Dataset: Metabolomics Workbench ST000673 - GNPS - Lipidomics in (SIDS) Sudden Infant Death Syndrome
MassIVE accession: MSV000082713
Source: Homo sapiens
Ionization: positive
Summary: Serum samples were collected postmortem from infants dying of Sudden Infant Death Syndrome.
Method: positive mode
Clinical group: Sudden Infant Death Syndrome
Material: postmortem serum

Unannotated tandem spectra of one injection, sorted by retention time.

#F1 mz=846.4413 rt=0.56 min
{"data": [[119.0870, 16], [135.0819, 7], [281.1399, 15], [295.1190, 5], [397.2024, 5], [415.2112, 100], [432.2374, 53], [846.4377, 18]]}

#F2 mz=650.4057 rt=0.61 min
{"data": [[119.0862, 5], [203.1426, 2], [219.1744, 62], [415.2101, 17], [432.2370, 3], [437.1917, 1], [650.4026, 100]]}

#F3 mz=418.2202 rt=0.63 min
{"data": [[91.0580, 2], [119.0867, 47], [120.0892, 41], [121.0928, 15], [122.0960, 3], [129.0553, 3], [135.0801, 4], [136.0857, 4], [201.1101, 6], [229.1399, 3], [284.1490, 3], [287.1866, 5], [298.1201, 4], [383.1385, 3], [400.2025, 2], [401.1584, 3], [401.2149, 60], [418.2209, 100]]}

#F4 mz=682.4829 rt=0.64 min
{"data": [[119.0860, 5], [147.0994, 2], [159.1366, 2], [249.1899, 2], [251.1908, 3], [268.1427, 12], [268.1824, 3], [268.2000, 2], [268.2348, 2], [281.1375, 1], [337.2287, 2], [415.2120, 38], [432.2390, 15], [437.1908, 6], [437.3036, 2], [438.1960, 7], [673.9711, 3], [682.4800, 100]]}

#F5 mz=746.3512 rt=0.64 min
{"data": [[119.0857, 11], [135.0797, 4], [281.1364, 5], [415.2106, 100], [432.2373, 59], [746.3495, 8]]}

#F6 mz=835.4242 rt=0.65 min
{"data": [[420.2157, 3], [421.2181, 100], [437.1933, 4], [835.4160, 49]]}

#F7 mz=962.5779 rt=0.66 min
{"data": [[257.1746, 7], [343.2492, 6], [415.2112, 7], [427.2704, 7], [513.3401, 100], [530.1899, 2], [531.2053, 2], [531.3510, 79], [547.1272, 2], [548.3752, 84], [618.1828, 3], [962.5875, 12]]}

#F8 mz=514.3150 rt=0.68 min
{"data": [[55.0581, 1], [83.0880, 2], [100.1143, 23], [119.0869, 11], [135.0815, 2], [159.1402, 1], [281.1390, 2], [295.1175, 1], [397.2042, 1], [415.2119, 22], [454.1622, 1], [497.3691, 3], [512.6710, 1], [514.3152, 100]]}

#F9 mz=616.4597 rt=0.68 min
{"data": [[159.1411, 5], [498.1516, 13], [557.1619, 64], [599.4348, 12], [616.4551, 100]]}

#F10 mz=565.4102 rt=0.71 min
{"data": [[59.0536, 2], [89.0613, 3], [101.0983, 2], [133.0859, 3], [147.1009, 2], [151.1209, 3], [159.1364, 5], [203.1578, 2], [205.1438, 2], [235.1548, 2], [437.1850, 3], [530.3275, 2], [530.3484, 5], [530.3677, 5], [548.2477, 2], [556.8955, 11], [557.3702, 2], [565.4046, 100]]}

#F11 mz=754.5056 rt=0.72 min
{"data": [[119.0860, 14], [120.0873, 6], [281.1375, 5], [282.1438, 9], [295.1130, 6], [323.1854, 5], [340.2027, 10], [340.2488, 5], [415.2111, 100], [416.2141, 85], [417.2166, 70], [432.2362, 36], [433.2358, 45], [434.2427, 25], [437.1921, 17], [438.1975, 17], [439.2005, 18], [440.1929, 6]]}

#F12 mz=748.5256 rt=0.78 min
{"data": [[229.1437, 3], [257.1739, 2], [287.1849, 1], [315.2168, 2], [343.2487, 1], [399.2384, 1], [415.2093, 2], [427.2708, 2], [457.2802, 4], [485.3116, 5], [513.3419, 4], [543.3487, 3], [627.3721, 2], [655.4015, 3], [713.4452, 43], [731.4572, 7], [740.0031, 1], [748.5150, 100]]}
